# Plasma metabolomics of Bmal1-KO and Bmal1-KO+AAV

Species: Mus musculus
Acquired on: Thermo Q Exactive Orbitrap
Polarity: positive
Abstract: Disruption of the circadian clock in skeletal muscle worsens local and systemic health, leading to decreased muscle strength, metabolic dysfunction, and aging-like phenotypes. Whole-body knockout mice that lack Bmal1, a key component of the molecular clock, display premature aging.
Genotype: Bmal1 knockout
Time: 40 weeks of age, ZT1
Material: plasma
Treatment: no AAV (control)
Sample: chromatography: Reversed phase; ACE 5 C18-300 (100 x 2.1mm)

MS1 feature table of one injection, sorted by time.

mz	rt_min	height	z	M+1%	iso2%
153.064	3.53	1.1e5	-	-	-
108.053	3.53	1.0e5	-	-	-
363.154	3.54	8.6e5	1	17	-
266.033	3.54	1.9e5	-	-	-
118.065	3.54	1.5e5	-	-	-
226.056	3.54	1.3e5	-	-	-
181.073	3.54	1.2e5	-	-	-
369.173	3.54	1.1e5	-	-	-
282.005	3.54	1.0e5	-	-	-
158.070	3.54	1.1e5	-	-	-
445.119	3.54	9.4e4	-	-	-
125.986	3.54	7.7e5	-	-	-
163.111	3.54	3.4e5	-	-	-
167.059	3.54	2.9e5	-	-	-
151.111	3.54	1.8e5	-	-	-
372.101	3.54	1.5e5	-	-	-
83.086	3.54	1.3e5	-	-	-
279.158	3.54	1.2e5	-	-	-
239.088	3.54	1.1e5	-	-	-
81.521	3.54	1.0e5	-	-	-
157.158	3.54	1.0e5	-	-	-
71.050	3.54	1.0e5	-	-	-
120.052	3.55	2.9e5	-	-	-
223.063	3.55	1.4e5	-	-	-
141.127	3.55	1.1e5	-	-	-
224.128	3.55	9.7e4	-	-	-
221.153	3.56	3.2e5	-	-	-
130.966	3.56	6.4e5	-	-	-
70.013	3.56	2.7e5	-	-	-
86.993	3.56	1.2e5	-	-	-
160.107	3.57	1.3e5	-	-	-
184.985	3.57	2.8e5	-	-	-
199.169	3.57	2.2e5	-	-	-
106.992	3.57	2.1e5	-	-	-
169.122	3.57	1.6e5	-	-	-
220.182	3.57	1.6e5	-	-	-
116.966	3.57	1.3e5	-	-	-
143.959	3.57	2.6e5	-	-	-
207.174	3.57	1.0e5	-	-	-
182.145	3.58	3.2e5	1	11	-
163.940	3.58	1.1e5	-	-	-
127.075	3.59	1.7e5	-	-	-
134.987	3.59	1.2e5	-	-	-
156.042	3.61	8.2e5	-	-	-
257.146	3.62	3.6e5	1	9	-
161.969	3.66	2.2e5	-	-	-
146.081	3.68	1.1e5	-	-	-
163.965	3.69	9.7e4	-	-	-
186.112	3.74	2.5e5	1	10	-
83.022	3.75	3.2e5	-	-	-
129.020	3.76	1.2e5	-	-	-
130.017	3.79	1.5e5	-	-	-
282.119	3.82	9.2e5	1	12	2
196.071	3.86	1.1e5	-	-	-
169.047	3.91	1.2e5	-	-	-
224.110	3.98	1.1e5	1	17	-
221.092	3.99	3.2e5	1	12	-
192.159	3.99	1.5e5	-	-	-
203.081	4.00	1.1e5	1	14	-
144.065	4.05	8.8e5	1	7	-
166.047	4.05	1.3e5	-	-	-
204.134	4.14	5.9e5	-	-	-
101.060	4.33	7.0e5	1	7	-
142.086	4.33	1.1e5	-	-	-
381.173	4.34	1.4e5	-	-	-
246.133	4.35	1.2e5	1	11	-
262.037	4.35	1.7e5	1	10	-
242.113	4.36	1.2e5	-	-	-
125.002	4.36	1.9e5	-	-	-
126.066	4.37	3.9e5	1	5	-
97.008	4.37	1.9e5	-	-	-
146.030	4.46	1.0e5	-	-	-
168.063	4.54	1.0e5	-	-	-
146.081	4.54	1.9e5	-	-	-
151.096	4.56	9.8e4	-	-	-
129.052	4.57	1.2e5	-	-	-
173.078	4.57	3.7e5	1	6	-
257.146	4.66	1.7e5	1	9	-
186.956	4.68	3.2e5	-	-	-
129.127	4.68	1.8e5	-	-	-
343.183	4.71	1.9e5	-	-	-
117.055	4.72	6.4e5	1	6	-
206.127	4.72	5.7e5	-	-	-
99.044	4.72	3.3e5	-	-	-
85.028	4.72	2.9e5	-	-	-
200.972	4.72	1.9e5	-	-	-
145.049	4.72	1.6e5	-	-	-
163.536	4.72	1.5e5	-	-	-
407.238	4.72	1.2e5	-	-	-
121.101	4.72	1.1e5	-	-	-
81.034	4.73	1.7e5	-	-	-
167.031	4.73	1.7e5	-	-	-
430.223	4.73	1.1e5	-	-	-
429.220	4.75	4.9e5	-	-	-
242.078	4.75	9.9e4	-	-	-
227.108	4.75	1.1e5	-	-	-
128.951	4.80	4.0e5	-	-	-
159.091	4.82	1.0e5	-	-	-
87.044	4.96	4.9e5	-	-	-
115.039	4.96	2.8e5	1	7	-
155.031	4.97	1.2e5	-	-	-
143.997	4.99	3.2e5	-	-	-
176.971	4.99	4.1e5	-	-	-
152.997	5.08	1.0e5	-	-	-
156.042	5.08	6.8e5	1	7	7
139.982	5.09	3.3e5	-	-	-
100.076	5.15	1.3e5	-	-	-
141.052	5.21	1.5e5	-	-	-
176.051	5.22	1.1e5	-	-	-
141.071	5.22	1.2e5	-	-	-
148.977	5.32	6.0e5	-	-	-
135.945	5.32	3.1e5	-	-	-
102.970	5.32	2.5e5	-	-	-
105.003	5.32	2.4e5	1	13	15
153.955	5.32	1.3e5	-	-	-
153.055	5.32	1.1e5	-	-	-
107.951	5.32	9.6e4	-	-	-
135.101	5.32	9.6e4	-	-	-
84.960	5.32	3.4e5	-	-	-
83.086	5.38	9.8e4	-	-	-
225.073	5.38	1.3e5	-	-	-
129.052	5.40	1.3e5	-	-	-
174.985	5.54	9.4e4	-	-	-
136.039	5.55	1.8e5	-	-	-
154.049	5.57	8.0e5	1	8	-
141.052	5.60	2.7e5	-	-	-
191.021	5.63	5.1e5	-	-	-
104.107	5.65	2.1e5	-	-	-
84.081	5.75	6.4e5	1	7	-
104.107	5.76	1.4e5	-	-	-
226.068	5.81	2.5e5	1	9	-
186.076	5.81	1.3e5	-	-	-
204.086	5.81	8.6e5	1	9	-
144.065	5.81	6.4e5	1	7	-
184.060	5.83	1.4e5	-	-	-
148.018	5.84	1.9e5	-	-	-
122.019	5.85	1.2e5	-	-	-
176.013	5.86	1.1e5	-	-	-
185.116	5.88	1.2e5	-	-	-
182.985	5.89	4.9e5	-	-	-
248.148	5.90	3.5e5	1	10	-
220.100	5.95	1.3e5	1	10	-
251.136	5.98	1.2e5	-	-	-
383.144	5.98	9.7e4	1	21	-
190.107	5.98	1.4e5	-	-	-
224.127	5.99	3.0e5	1	13	-
218.084	5.99	1.6e5	-	-	-
230.186	6.01	3.6e5	1	10	-
120.024	6.06	5.2e5	-	-	-
326.086	6.07	1.7e5	1	15	-
217.154	6.08	1.1e5	-	-	-
100.076	6.10	1.5e5	-	-	-
262.128	6.12	1.5e5	-	-	-
168.102	6.14	1.2e5	-	-	-
89.108	6.14	1.1e5	-	-	-
353.133	6.14	9.4e4	-	-	-
163.034	6.15	1.8e5	-	-	-
129.044	6.15	1.4e5	-	-	-
203.022	6.15	9.4e4	-	-	-
278.124	6.15	6.0e5	1	13	-
300.106	6.15	2.5e5	1	13	-
246.180	6.16	6.2e5	1	12	-
124.076	6.16	2.0e5	-	-	-
423.220	6.16	1.3e5	1	23	-
239.078	6.17	2.7e5	1	10	-
330.059	6.19	3.2e5	1	11	-
178.053	6.19	1.8e5	-	-	-
94.045	6.19	3.7e5	-	-	-
111.039	6.19	1.3e5	-	-	-
83.038	6.19	1.1e5	-	-	-
241.154	6.19	5.2e5	1	13	-
157.083	6.19	1.8e5	-	-	-
167.070	6.21	9.7e4	-	-	-
124.087	6.24	9.9e4	-	-	-
199.987	6.25	2.0e5	-	-	-
113.964	6.25	3.4e5	-	-	-
110.020	6.25	2.2e5	-	-	-
99.512	6.26	3.1e5	-	-	-
279.100	6.26	1.2e5	-	-	-
91.028	6.26	1.2e5	-	-	-
257.146	6.26	3.3e5	-	-	-
79.054	6.26	1.4e5	-	-	-
70.013	6.27	3.8e5	-	-	-
141.071	6.27	1.3e5	-	-	-
397.109	6.28	3.3e5	-	-	-
148.076	6.28	3.7e5	-	-	-
584.169	6.28	3.6e5	-	-	-
109.074	6.28	3.2e5	-	-	-
322.187	6.28	2.6e5	-	-	-
194.088	6.29	8.6e5	-	-	-
250.038	6.29	3.0e5	-	-	-
137.069	6.29	2.6e5	-	-	-
578.152	6.29	9.5e4	-	-	-
121.078	6.29	6.4e5	-	-	-
79.054	6.29	5.7e5	-	-	-
161.598	6.29	2.6e5	-	-	-
109.101	6.29	2.4e5	-	-	-
119.073	6.29	2.1e5	-	-	-
105.070	6.29	1.6e5	-	-	-
173.102	6.29	1.6e5	-	-	-
